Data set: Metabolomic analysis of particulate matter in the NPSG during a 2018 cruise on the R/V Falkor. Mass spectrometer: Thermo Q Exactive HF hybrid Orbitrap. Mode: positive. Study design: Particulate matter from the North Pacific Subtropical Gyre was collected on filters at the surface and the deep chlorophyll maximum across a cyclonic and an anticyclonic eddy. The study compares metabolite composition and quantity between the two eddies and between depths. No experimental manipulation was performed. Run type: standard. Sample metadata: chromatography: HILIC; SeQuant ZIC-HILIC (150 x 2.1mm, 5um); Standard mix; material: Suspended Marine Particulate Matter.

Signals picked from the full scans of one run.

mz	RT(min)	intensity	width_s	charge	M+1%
312.041	1.28	2.1e6	128	-	-
310.310	1.28	1.6e5	120	-	-
111.081	1.29	1.0e6	506	-	-
73.077	1.34	3.3e5	4	-	-
354.051	1.34	1.2e5	119	-	-
139.075	1.35	5.3e5	516	1	11
155.107	1.35	3.3e5	490	-	-
251.991	1.37	3.3e5	506	-	-
255.123	1.41	1.4e5	137	-	-
285.030	1.47	1.8e5	119	-	-
540.374	1.54	3.1e5	7	1	30
259.123	1.55	3.2e5	22	1	23
547.250	1.55	3.0e5	10	1	40
466.176	1.55	1.3e5	7	-	-
306.155	1.58	1.3e5	5	-	-
159.102	1.60	9.4e5	7	1	9
418.191	1.60	7.1e5	11	1	31
404.207	1.60	4.9e5	10	1	29
131.070	1.60	3.2e5	5	-	-
205.144	1.60	3.2e5	9	-	-
115.076	1.61	4.7e6	22	1	6
234.134	1.61	3.9e6	8	1	10
217.107	1.61	1.3e6	20	1	11
145.086	1.61	8.7e5	22	-	-
248.113	1.61	6.0e5	6	-	-
387.180	1.61	5.2e5	8	1	30
262.165	1.61	3.4e5	210	-	-
85.065	1.61	2.5e5	25	-	-
376.181	1.61	2.1e5	11	1	27
404.176	1.61	1.7e5	10	-	-
301.134	1.61	1.6e5	9	-	-
222.170	1.61	1.4e5	23	-	-
435.218	1.61	1.4e5	8	-	-
71.050	1.63	1.3e5	38	-	-
101.060	1.64	5.4e6	7	1	6
220.118	1.64	3.0e6	6	1	9
203.091	1.64	7.8e5	6	1	9
444.171	1.64	4.3e5	13	1	30
234.097	1.64	3.2e5	6	-	-
396.259	1.64	2.8e5	7	-	-
316.212	1.64	2.5e5	9	-	-
158.154	1.64	1.3e5	126	-	-
183.078	1.64	1.3e5	6	-	-
352.233	1.66	2.5e6	6	1	19
248.149	1.66	3.2e5	398	-	-
232.118	1.66	3.2e5	13	-	-
251.185	1.66	2.9e5	6	-	-
308.207	1.66	2.6e5	23	-	-
335.206	1.66	2.4e5	6	-	-
261.133	1.66	2.1e5	12	-	-
187.097	1.66	2.0e5	43	-	-
268.212	1.66	1.8e5	5	-	-
175.179	1.66	1.4e5	5	-	-
221.185	1.67	7.0e5	5	1	11
190.107	1.67	3.8e5	39	-	-
217.159	1.67	2.2e5	6	-	-
289.133	1.69	4.3e6	9	1	21
207.159	1.69	1.8e6	5	1	11
224.186	1.69	1.0e6	5	1	9
306.161	1.69	7.7e5	8	1	20
130.086	1.69	5.7e5	30	-	-
350.187	1.69	3.4e5	8	1	27
380.192	1.69	1.8e5	10	-	-
255.159	1.69	1.7e5	121	-	-
277.155	1.69	1.6e5	6	-	-
151.097	1.69	1.6e5	5	-	-
130.065	1.70	3.5e6	12	-	-
225.196	1.70	5.3e5	10	1	14
218.102	1.70	3.5e5	6	-	-
190.086	1.70	2.7e5	8	-	-
216.123	1.70	1.3e5	26	-	-
301.165	1.70	1.3e5	143	-	-
204.087	1.72	3.4e6	7	1	9
163.133	1.72	3.6e5	6	-	-
102.055	1.73	1.8e5	24	-	-
280.175	1.75	1.4e5	30	-	-
275.118	1.76	1.7e6	10	1	19
158.060	1.76	2.1e5	10	-	-
241.155	1.76	1.3e5	430	-	-
206.081	1.78	8.1e5	8	1	11
133.086	1.78	5.8e5	19	-	-
324.202	1.78	2.9e5	33	-	-
319.108	1.78	1.9e5	15	-	-
232.154	1.78	1.3e5	140	-	-
291.113	1.79	2.4e6	11	1	20
223.125	1.79	1.7e6	9	1	16
217.078	1.79	4.6e5	7	-	-
188.092	1.79	2.7e5	6	-	-
292.175	1.79	2.3e5	453	-	-
158.081	1.79	1.8e5	6	-	-
263.118	1.81	2.3e5	12	-	-
260.149	1.82	1.1e6	7	1	13
303.113	1.84	1.9e5	14	-	-
350.181	1.84	1.2e5	29	-	-
137.164	1.85	1.0e7	7	1	3
133.138	1.85	3.2e6	7	1	7
138.167	1.85	7.5e5	7	-	-
134.145	1.85	6.5e5	7	-	-
132.132	1.85	2.9e5	6	-	-
255.084	1.85	2.6e5	6	-	-
